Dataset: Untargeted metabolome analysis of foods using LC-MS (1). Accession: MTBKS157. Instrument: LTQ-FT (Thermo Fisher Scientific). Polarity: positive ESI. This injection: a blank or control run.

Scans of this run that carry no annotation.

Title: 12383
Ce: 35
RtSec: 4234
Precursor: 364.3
peaks:
  133.2: 41
  305.3: 95
  332.8: 52
  336.8: 33
  346.0: 100
  347.2: 46

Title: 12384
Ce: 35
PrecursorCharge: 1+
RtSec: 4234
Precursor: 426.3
peaks:
  183.2: 47
  197.2: 48
  245.2: 24
  265.4: 100
  281.0: 57
  368.8: 14
  381.1: 84
  389.3: 21
  395.4: 62
  408.0: 82

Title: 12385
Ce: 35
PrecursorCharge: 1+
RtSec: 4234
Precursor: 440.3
peaks:
  187.3: 46
  234.1: 36
  277.4: 100
  335.9: 25
  380.9: 27
  386.5: 28
  402.7: 32

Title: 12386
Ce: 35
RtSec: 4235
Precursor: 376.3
peaks:
  126.9: 18
  131.1: 45
  133.0: 20
  143.0: 36
  157.3: 63
  162.9: 16
  168.8: 22
  180.7: 16
  183.2: 42
  203.4: 16
  218.4: 14
  240.5: 30
  241.2: 22
  249.5: 20
  284.3: 22
  295.3: 29
  309.3: 13
  327.0: 38
  330.0: 77
  331.2: 60
  336.5: 45
  341.2: 48
  352.8: 14
  358.1: 38
  358.9: 100

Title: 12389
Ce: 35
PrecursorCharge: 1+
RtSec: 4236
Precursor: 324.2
peaks:
  212.0: 4
  268.2: 100

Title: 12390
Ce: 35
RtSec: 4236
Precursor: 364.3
peaks:
  120.7: 16
  126.8: 17
  133.0: 27
  152.7: 15
  165.1: 45
  185.0: 14
  201.0: 37
  213.7: 19
  225.0: 39
  235.3: 39
  249.3: 47
  259.4: 24
  279.3: 25
  286.4: 29
  295.3: 26
  313.3: 78
  329.2: 13
  346.3: 100

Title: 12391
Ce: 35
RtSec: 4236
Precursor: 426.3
peaks:
  176.5: 44
  179.2: 49
  408.9: 100

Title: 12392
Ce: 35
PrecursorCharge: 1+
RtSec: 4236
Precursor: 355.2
peaks:
  225.4: 12
  272.7: 3
  315.2: 6
  316.1: 3
  321.3: 5
  330.2: 3
  339.3: 100
  340.4: 6

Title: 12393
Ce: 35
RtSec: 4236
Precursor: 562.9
peaks:
  328.4: 47
  517.5: 100
  544.2: 39
  545.2: 56

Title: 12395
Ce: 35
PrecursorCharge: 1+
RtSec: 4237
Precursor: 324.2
peaks:
  268.1: 100

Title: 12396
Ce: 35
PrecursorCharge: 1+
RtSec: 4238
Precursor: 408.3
peaks:
  179.2: 13
  201.0: 7
  213.0: 15
  219.0: 13
  239.3: 16
  249.1: 20
  318.9: 18
  323.4: 13
  341.2: 36
  351.1: 29
  367.2: 39
  390.9: 100
  399.9: 9

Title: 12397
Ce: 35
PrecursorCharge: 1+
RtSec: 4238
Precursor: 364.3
peaks:
  141.0: 25
  161.1: 61
  173.0: 74
  177.2: 16
  211.0: 62
  237.5: 21
  266.7: 100
  321.2: 17
  345.2: 91
  345.9: 25
  347.5: 43

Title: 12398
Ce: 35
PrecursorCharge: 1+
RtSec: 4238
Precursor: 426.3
peaks:
  127.2: 13
  189.2: 9
  199.1: 6
  225.2: 5
  235.4: 13
  263.1: 11
  309.7: 12
  315.4: 21
  321.5: 5
  348.4: 6
  359.2: 40
  397.2: 4
  408.3: 100
  409.2: 75

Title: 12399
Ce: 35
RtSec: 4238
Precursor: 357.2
peaks:
  163.2: 4
  164.3: 3
  173.2: 3
  213.2: 4
  241.2: 4
  285.0: 5
  315.8: 10
  321.0: 4
  325.4: 6
  337.0: 6
  339.3: 100
  340.2: 3

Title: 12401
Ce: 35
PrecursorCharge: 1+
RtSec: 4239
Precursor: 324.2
peaks:
  268.1: 100

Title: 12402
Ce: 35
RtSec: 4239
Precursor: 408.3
peaks:
  172.5: 27
  255.1: 100
  261.3: 10
  305.3: 24
  311.4: 38
  341.7: 32
  390.3: 16

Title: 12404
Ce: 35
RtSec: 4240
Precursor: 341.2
peaks:
  146.8: 3
  175.0: 4
  187.1: 3
  189.2: 4
  211.2: 3
  247.2: 8
  267.1: 4
  277.5: 4
  283.2: 5
  299.4: 4
  305.1: 4
  323.3: 100

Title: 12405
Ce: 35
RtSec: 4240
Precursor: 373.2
peaks:
  111.8: 7
  187.1: 29
  263.8: 12
  265.3: 19
  269.4: 8
  271.1: 21
  279.0: 21
  281.1: 21
  317.3: 18
  327.4: 17
  355.2: 100
  365.7: 14

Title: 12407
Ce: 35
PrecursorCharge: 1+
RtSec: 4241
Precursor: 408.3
peaks:
  126.2: 6
  159.3: 13
  177.1: 7
  181.1: 8
  197.8: 11
  199.3: 20
  219.0: 3
  229.3: 9
  232.1: 4
  247.4: 3
  252.7: 5
  255.1: 7
  257.1: 12
  265.4: 9
  267.4: 8
  268.9: 9
  278.0: 5
  287.1: 44
  319.1: 16
  323.3: 28
  325.0: 8
  337.2: 23
  338.1: 11
  341.3: 42
  350.4: 3
  356.8: 4
  359.3: 15
  362.0: 16
  367.1: 29
  372.8: 14
  373.5: 14
  386.2: 10
  389.5: 18
  390.3: 100
  391.3: 37
  393.8: 19

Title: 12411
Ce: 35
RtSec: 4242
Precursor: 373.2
peaks:
  129.1: 8
  193.3: 5
  196.8: 3
  199.1: 4
  269.2: 8
  273.2: 4
  279.2: 11
  281.4: 3
  313.1: 5
  319.1: 5
  323.8: 13
  332.2: 10
  337.4: 6
  341.3: 8
  355.3: 100

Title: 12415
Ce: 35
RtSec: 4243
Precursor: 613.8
peaks:
  314.0: 60
  440.9: 43
  533.2: 28
  555.5: 100
  567.4: 26
  595.6: 28

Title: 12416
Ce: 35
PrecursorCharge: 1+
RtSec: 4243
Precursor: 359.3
peaks:
  107.1: 6
  183.5: 4
  251.2: 21
  261.3: 6
  288.2: 5
  300.2: 8
  309.9: 6
  315.3: 3
  323.2: 20
  328.2: 6
  341.4: 100
  342.2: 9

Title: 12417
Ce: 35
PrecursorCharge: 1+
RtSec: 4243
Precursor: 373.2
peaks:
  143.3: 76
  160.9: 22
  186.9: 48
  197.0: 67
  233.0: 100
  234.2: 39
  241.2: 72
  243.2: 52
  267.3: 30
  278.9: 25
  355.1: 100
  355.7: 27

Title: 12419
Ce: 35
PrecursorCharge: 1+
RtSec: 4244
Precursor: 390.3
peaks:
  193.1: 5
  225.1: 3
  242.3: 3
  245.2: 9
  259.5: 7
  294.4: 12
  299.3: 6
  327.1: 4
  337.2: 5
  341.3: 100
  347.0: 5
  355.2: 51
  359.1: 15
  363.3: 7
  371.0: 5
  372.4: 24
  373.2: 38

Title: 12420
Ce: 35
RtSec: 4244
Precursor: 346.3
peaks:
  137.2: 4
  175.2: 5
  182.8: 6
  185.3: 4
  191.3: 20
  193.4: 4
  195.2: 4
  203.4: 10
  207.6: 14
  211.0: 15
  217.1: 8
  221.3: 6
  227.1: 16
  231.6: 9
  235.2: 15
  241.1: 3
  249.2: 18
  251.2: 11
  253.4: 21
  255.7: 4
  257.1: 3
  259.1: 4
  267.4: 6
  268.3: 9
  272.0: 3
  275.4: 52
  284.5: 4
  287.3: 6
  293.3: 28
  297.2: 27
  299.9: 18
  310.9: 69
  314.9: 41
  328.3: 100
  329.1: 34

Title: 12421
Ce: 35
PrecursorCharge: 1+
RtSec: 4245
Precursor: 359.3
peaks:
  182.8: 7
  242.2: 4
  251.5: 21
  253.3: 7
  261.0: 4
  265.4: 8
  270.7: 4
  296.2: 4
  305.5: 6
  312.7: 6
  323.8: 9
  341.2: 100
  341.9: 11

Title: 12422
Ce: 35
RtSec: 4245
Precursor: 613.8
peaks:
  189.4: 23
  197.0: 19
  268.6: 21
  285.2: 19
  367.2: 100
  413.2: 69
  414.0: 27
  425.3: 24
  471.5: 40
  577.0: 12
  578.1: 45
  595.6: 50
  596.6: 32

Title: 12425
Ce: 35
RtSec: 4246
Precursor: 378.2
peaks:
  119.4: 10
  125.3: 16
  137.1: 77
  140.9: 8
  144.6: 21
  147.1: 23
  149.9: 12
  151.1: 10
  156.9: 10
  165.1: 8
  169.0: 9
  176.9: 8
  207.2: 20
  219.3: 10
  225.1: 16
  241.1: 25
  242.8: 11
  247.0: 7
  250.4: 17
  254.4: 9
  267.0: 20
  273.1: 8
  277.4: 4
  305.5: 16
  329.2: 27
  332.2: 24
  341.8: 13
  342.6: 46
  343.4: 8
  347.1: 10
  359.4: 8
  360.2: 47
  361.1: 100
  361.7: 9

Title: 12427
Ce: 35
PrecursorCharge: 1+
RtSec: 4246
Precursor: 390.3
peaks:
  161.3: 3
  175.1: 9
  179.3: 4
  229.1: 6
  265.2: 5
  269.1: 5
  278.3: 3
  289.3: 7
  294.3: 4
  305.0: 5
  312.8: 6
  315.9: 12
  322.9: 7
  340.7: 7
  341.4: 68
  348.9: 6
  355.2: 100
  359.3: 10
  372.3: 11
  373.2: 42

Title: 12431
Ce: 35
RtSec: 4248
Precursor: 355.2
peaks:
  243.5: 7
  253.4: 8
  261.1: 4
  267.2: 4
  309.4: 3
  313.1: 5
  313.9: 32
  319.4: 4
  325.2: 3
  337.2: 100

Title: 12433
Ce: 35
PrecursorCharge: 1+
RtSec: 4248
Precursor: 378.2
peaks:
  137.1: 48
  147.1: 23
  179.4: 13
  193.0: 75
  218.3: 29
  219.3: 27
  224.8: 17
  289.2: 50
  291.2: 90
  342.5: 46
  360.1: 100
  361.1: 50

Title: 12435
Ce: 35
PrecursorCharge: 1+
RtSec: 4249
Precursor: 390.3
peaks:
  127.0: 5
  153.2: 12
  247.2: 5
  317.5: 7
  341.4: 100
  346.4: 7
  349.2: 3
  355.1: 37
  359.3: 7
  372.3: 6
  373.1: 54

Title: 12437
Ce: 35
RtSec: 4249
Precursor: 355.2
peaks:
  165.1: 4
  172.9: 3
  185.1: 4
  225.2: 7
  313.2: 4
  314.0: 12
  327.4: 5
  331.6: 9
  337.4: 100

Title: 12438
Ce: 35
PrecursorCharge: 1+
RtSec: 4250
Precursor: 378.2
peaks:
  108.9: 16
  110.7: 11
  118.9: 16
  135.1: 15
  137.0: 26
  141.1: 29
  145.0: 32
  147.3: 25
  153.3: 17
  157.2: 30
  165.2: 27
  167.2: 8
  176.9: 9
  185.1: 13
  186.9: 30
  223.0: 16
  289.4: 41
  291.7: 9
  310.3: 19
  316.2: 24
  332.4: 19
  335.5: 15
  341.7: 29
  342.5: 100
  343.5: 10
  346.9: 7
  360.1: 50
  361.0: 69

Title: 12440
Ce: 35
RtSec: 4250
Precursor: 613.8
peaks:
  372.5: 90
  454.9: 100
  537.9: 76

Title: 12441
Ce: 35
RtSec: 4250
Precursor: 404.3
peaks:
  251.1: 4
  337.2: 52
  341.5: 8
  354.6: 23
  355.3: 100
  369.5: 7
  372.6: 6
  373.5: 6
  386.0: 8
  386.9: 11

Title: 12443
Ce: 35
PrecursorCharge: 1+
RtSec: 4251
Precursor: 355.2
peaks:
  195.2: 5
  223.2: 4
  311.5: 3
  313.8: 17
  337.2: 100

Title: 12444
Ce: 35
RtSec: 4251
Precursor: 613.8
peaks:
  177.1: 100
  396.5: 57

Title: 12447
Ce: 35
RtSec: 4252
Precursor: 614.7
peaks:
  298.4: 45
  305.5: 67
  336.9: 20
  342.4: 27
  411.0: 50
  419.2: 23
  448.1: 16
  501.2: 54
  572.8: 25
  597.5: 100

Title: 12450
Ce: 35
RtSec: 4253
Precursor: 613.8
peaks:
  279.1: 67
  283.9: 100
  286.0: 44
  325.1: 76
  411.3: 75
  441.4: 18
  481.2: 58
  531.3: 44
  577.2: 40
  595.9: 58
